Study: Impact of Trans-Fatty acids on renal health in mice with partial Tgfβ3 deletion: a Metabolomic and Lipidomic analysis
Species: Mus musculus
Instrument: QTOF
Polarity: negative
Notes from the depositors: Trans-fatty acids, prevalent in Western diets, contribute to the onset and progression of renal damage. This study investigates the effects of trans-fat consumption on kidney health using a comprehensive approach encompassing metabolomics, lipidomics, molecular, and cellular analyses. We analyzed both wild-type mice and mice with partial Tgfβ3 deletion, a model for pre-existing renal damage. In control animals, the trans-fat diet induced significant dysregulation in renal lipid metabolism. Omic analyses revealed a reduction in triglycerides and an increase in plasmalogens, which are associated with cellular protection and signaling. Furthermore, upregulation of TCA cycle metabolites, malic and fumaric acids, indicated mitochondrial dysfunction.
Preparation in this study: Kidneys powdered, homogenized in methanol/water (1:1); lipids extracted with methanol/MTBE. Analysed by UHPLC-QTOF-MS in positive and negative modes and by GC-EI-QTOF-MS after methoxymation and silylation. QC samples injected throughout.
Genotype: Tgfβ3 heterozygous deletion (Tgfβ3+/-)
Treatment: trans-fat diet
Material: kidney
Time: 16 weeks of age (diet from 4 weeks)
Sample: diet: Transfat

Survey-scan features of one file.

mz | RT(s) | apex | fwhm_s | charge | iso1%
362.942 | 1324 | 1.3e3 | 50 | - | -
104.996 | 1325 | 1.4e3 | 7 | - | -
1272.208 | 1325 | 1.3e3 | 157 | - | -
117.936 | 1325 | 1.2e3 | 217 | - | -
176.909 | 1325 | 1.2e3 | 37 | - | -
353.859 | 1325 | 1.1e3 | 47 | - | -
902.113 | 1325 | 1.0e3 | 28 | - | -
160.976 | 1326 | 2.4e3 | 15 | - | -
97.946 | 1326 | 1.2e3 | 14 | - | -
330.894 | 1327 | 1.1e3 | 13 | - | -
746.044 | 1327 | 9.9e2 | 28 | - | -
152.899 | 1328 | 1.8e3 | 196 | - | -
114.949 | 1328 | 1.6e3 | 658 | - | -
268.897 | 1328 | 1.0e3 | 25 | - | -
150.962 | 1328 | 9.7e2 | 28 | - | -
274.863 | 1329 | 1.0e3 | 21 | - | -
213.916 | 1329 | 1.0e3 | 16 | - | -
325.905 | 1330 | 1.2e3 | 62 | - | -
336.859 | 1331 | 1.4e3 | 6 | - | -
236.950 | 1331 | 1.4e3 | 55 | - | -
95.953 | 1331 | 9.9e2 | 36 | - | -
295.990 | 1332 | 1.4e3 | 46 | - | -
340.204 | 1332 | 1.0e3 | 19 | - | -
232.892 | 1332 | 9.7e2 | 6 | - | -
291.884 | 1333 | 1.3e3 | 19 | - | -
151.893 | 1334 | 1.5e3 | 64 | - | -
311.961 | 1334 | 9.6e2 | 44 | - | -
578.969 | 1334 | 9.4e2 | 20 | - | -
305.863 | 1335 | 1.6e3 | 149 | - | -
143.937 | 1335 | 1.4e3 | 51 | - | -
304.983 | 1335 | 1.3e3 | 34 | - | -
301.932 | 1335 | 1.0e3 | 31 | - | -
148.950 | 1336 | 1.1e3 | 10 | - | -
116.986 | 1336 | 1.1e3 | 25 | - | -
203.941 | 1336 | 1.1e3 | 49 | - | -
476.830 | 1336 | 1.0e3 | 42 | - | -
878.087 | 1336 | 9.9e2 | 32 | - | -
128.933 | 1337 | 1.2e3 | 101 | - | -
204.955 | 1337 | 1.1e3 | 37 | - | -
523.778 | 1337 | 9.6e2 | 73 | - | -
488.832 | 1338 | 1.6e3 | 155 | - | -
1324.199 | 1339 | 1.4e3 | 108 | 1 | 77
1264.180 | 1339 | 1.1e3 | 142 | 1 | 90
236.928 | 1339 | 1.0e3 | 85 | - | -
268.982 | 1340 | 1.3e3 | 80 | - | -
264.998 | 1340 | 9.9e2 | 18 | - | -
646.972 | 1341 | 1.0e3 | 55 | - | -
1322.204 | 1341 | 9.8e2 | 17 | - | -
123.878 | 1342 | 1.0e3 | 9 | - | -
188.933 | 1343 | 1.7e3 | 21 | - | -
257.921 | 1343 | 1.3e3 | 85 | - | -
350.861 | 1343 | 1.1e3 | 17 | - | -
262.912 | 1343 | 9.9e2 | 41 | - | -
1332.226 | 1343 | 9.7e2 | 13 | 1 | 91
309.859 | 1344 | 1.3e3 | 706 | - | -
281.986 | 1345 | 3.6e3 | 144 | - | -
225.915 | 1345 | 1.1e3 | 15 | - | -
310.861 | 1345 | 9.4e2 | 14 | - | -
170.988 | 1346 | 2.0e3 | 111 | - | -
61.989 | 1346 | 1.3e3 | 125 | - | -
250.983 | 1346 | 9.7e2 | 46 | - | -
460.987 | 1347 | 1.2e3 | 65 | - | -
276.899 | 1347 | 9.7e2 | 23 | - | -
510.981 | 1348 | 1.3e3 | 102 | - | -
746.964 | 1348 | 1.2e3 | 202 | - | -
200.986 | 1348 | 1.1e3 | 21 | - | -
796.740 | 1348 | 1.1e3 | 13 | - | -
610.974 | 1348 | 1.1e3 | 71 | - | -
690.964 | 1348 | 1.1e3 | 71 | - | -
660.972 | 1348 | 1.0e3 | 60 | - | -
404.977 | 1349 | 1.0e3 | 21 | - | -
494.878 | 1349 | 1.0e3 | 10 | - | -
336.877 | 1350 | 1.4e3 | 9 | - | -
336.858 | 1351 | 1.5e3 | 9 | - | -
489.827 | 1351 | 1.2e3 | 61 | - | -
1065.992 | 1351 | 1.1e3 | 330 | - | -
365.890 | 1351 | 9.8e2 | 28 | - | -
354.980 | 1352 | 1.0e3 | 66 | - | -
596.975 | 1352 | 9.5e2 | 7 | - | -
248.885 | 1353 | 1.0e3 | 29 | - | -
258.982 | 1354 | 1.3e3 | 181 | - | -
303.882 | 1354 | 1.2e3 | 15 | - | -
270.978 | 1354 | 1.1e3 | 42 | - | -
458.862 | 1354 | 1.1e3 | 93 | - | -
696.968 | 1355 | 1.2e3 | 72 | - | -
306.860 | 1355 | 1.1e3 | 214 | - | -
178.977 | 1356 | 1.3e3 | 16 | - | -
505.803 | 1356 | 1.2e3 | 159 | - | -
272.866 | 1356 | 9.9e2 | 25 | - | -
374.986 | 1356 | 9.7e2 | 33 | - | -
181.992 | 1358 | 1.5e3 | 186 | - | -
330.897 | 1358 | 1.4e3 | 205 | - | -
304.983 | 1358 | 1.3e3 | 54 | - | -
524.977 | 1358 | 1.3e3 | 156 | - | -
596.005 | 1358 | 1.0e3 | 7 | - | -
804.971 | 1359 | 1.1e3 | 167 | - | -
706.959 | 1359 | 1.1e3 | 62 | - | -
233.946 | 1359 | 9.9e2 | 25 | - | -
444.973 | 1360 | 3.6e3 | 114 | - | -
336.862 | 1361 | 1.6e3 | 5 | - | -
86.977 | 1361 | 1.1e3 | 137 | - | -
290.933 | 1361 | 9.5e2 | 23 | - | -
188.933 | 1362 | 1.8e3 | 12 | - | -
204.954 | 1362 | 1.5e3 | 5 | - | -
790.957 | 1362 | 1.5e3 | 129 | - | -
350.860 | 1362 | 1.2e3 | 49 | - | -
134.988 | 1362 | 1.1e3 | 36 | - | -
232.892 | 1362 | 9.7e2 | 28 | - | -
180.900 | 1363 | 2.7e3 | 186 | - | -
754.974 | 1363 | 1.1e3 | 97 | - | -
622.959 | 1363 | 1.1e3 | 114 | - | -
148.953 | 1363 | 1.1e3 | 15 | - | -
219.950 | 1363 | 9.9e2 | 6 | - | -
740.081 | 1363 | 9.5e2 | 6 | - | -
158.000 | 1364 | 1.5e3 | 265 | - | -
512.972 | 1364 | 1.5e3 | 125 | - | -
229.916 | 1364 | 1.3e3 | 137 | - | -
339.875 | 1364 | 1.3e3 | 137 | - | -
121.029 | 1364 | 1.2e3 | 138 | - | -
424.984 | 1364 | 9.8e2 | 51 | - | -
550.973 | 1365 | 2.2e3 | 100 | - | -
500.976 | 1365 | 1.2e3 | 140 | - | -
574.969 | 1365 | 1.1e3 | 91 | - | -
295.990 | 1365 | 1.1e3 | 69 | - | -
269.131 | 1365 | 1.1e3 | 15 | - | -
268.897 | 1365 | 1.0e3 | 31 | - | -
600.970 | 1366 | 2.9e3 | 139 | - | -
592.964 | 1366 | 2.4e3 | 113 | - | -
612.963 | 1366 | 1.8e3 | 111 | - | -
560.978 | 1366 | 1.6e3 | 82 | - | -
154.992 | 1366 | 1.4e3 | 74 | - | -
572.963 | 1366 | 1.2e3 | 66 | - | -
796.961 | 1366 | 1.1e3 | 251 | - | -
146.923 | 1367 | 3.1e3 | 16 | - | -
794.621 | 1367 | 2.7e3 | 12 | 1 | 60
254.986 | 1367 | 1.3e3 | 135 | - | -
576.973 | 1367 | 1.2e3 | 85 | - | -
97.946 | 1367 | 1.1e3 | 8 | - | -
628.965 | 1367 | 9.7e2 | 64 | - | -
168.989 | 1368 | 3.5e3 | 122 | - | -
626.970 | 1368 | 1.4e3 | 127 | - | -
305.861 | 1368 | 1.3e3 | 7 | - | -
462.975 | 1368 | 1.3e3 | 95 | - | -
128.997 | 1368 | 1.1e3 | 53 | - | -
528.973 | 1368 | 1.0e3 | 51 | - | -
974.934 | 1368 | 9.5e2 | 82 | - | -
624.963 | 1369 | 1.4e3 | 92 | - | -
344.979 | 1369 | 1.4e3 | 125 | - | -
840.954 | 1369 | 1.3e3 | 194 | - | -
474.980 | 1369 | 1.0e3 | 66 | - | -
638.959 | 1369 | 9.7e2 | 30 | - | -
650.966 | 1370 | 3.1e3 | 117 | - | -
595.966 | 1370 | 2.4e3 | 124 | - | -
712.955 | 1370 | 1.8e3 | 349 | - | -
726.963 | 1370 | 1.4e3 | 389 | - | -
473.284 | 1370 | 1.2e3 | 23 | - | -
404.978 | 1370 | 9.9e2 | 27 | - | -
303.882 | 1370 | 9.7e2 | 28 | - | -
645.963 | 1371 | 3.3e3 | 158 | - | -
662.960 | 1371 | 1.9e3 | 98 | - | -
428.977 | 1371 | 1.3e3 | 485 | - | -
740.961 | 1371 | 1.2e3 | 92 | - | -
213.916 | 1371 | 9.8e2 | 25 | - | -
394.976 | 1372 | 2.5e3 | 96 | - | -
672.955 | 1372 | 1.4e3 | 169 | - | -
478.975 | 1372 | 1.1e3 | 53 | - | -
724.953 | 1373 | 1.6e3 | 151 | - | -
336.877 | 1373 | 1.5e3 | 18 | - | -
1348.225 | 1373 | 1.1e3 | 81 | - | -
542.823 | 1373 | 1.0e3 | 121 | - | -
654.977 | 1373 | 1.0e3 | 17 | - | -
890.951 | 1374 | 1.4e3 | 134 | - | -
200.938 | 1374 | 1.1e3 | 9 | - | -
476.833 | 1374 | 1.1e3 | 19 | - | -
291.884 | 1374 | 1.0e3 | 39 | - | -
511.820 | 1374 | 9.9e2 | 40 | - | -
240.062 | 1374 | 9.4e2 | 14 | - | -
180.901 | 1375 | 2.7e3 | 47 | - | -
180.914 | 1375 | 1.7e3 | 24 | - | -
678.962 | 1375 | 1.0e3 | 27 | - | -
105.014 | 1375 | 1.0e3 | 47 | - | -
904.965 | 1375 | 9.9e2 | 16 | - | -
196.921 | 1375 | 9.5e2 | 9 | - | -
297.901 | 1376 | 1.1e3 | 20 | - | -
598.851 | 1376 | 1.0e3 | 22 | - | -
495.973 | 1376 | 9.6e2 | 32 | - | -
704.976 | 1377 | 9.5e2 | 61 | - | -
131.996 | 1378 | 1.5e3 | 152 | - | -
676.966 | 1378 | 1.5e3 | 101 | - | -
148.950 | 1378 | 1.0e3 | 17 | - | -
200.941 | 1378 | 9.6e2 | 15 | - | -
710.968 | 1378 | 9.5e2 | 36 | - | -
174.909 | 1379 | 1.1e3 | 14 | - | -
136.894 | 1379 | 1.0e3 | 11 | - | -
265.000 | 1380 | 1.1e3 | 8 | - | -
290.933 | 1380 | 9.9e2 | 23 | - | -
155.915 | 1380 | 9.6e2 | 8 | - | -
207.920 | 1381 | 1.2e3 | 94 | - | -
248.883 | 1381 | 1.2e3 | 21 | - | -
236.928 | 1381 | 1.1e3 | 42 | - | -
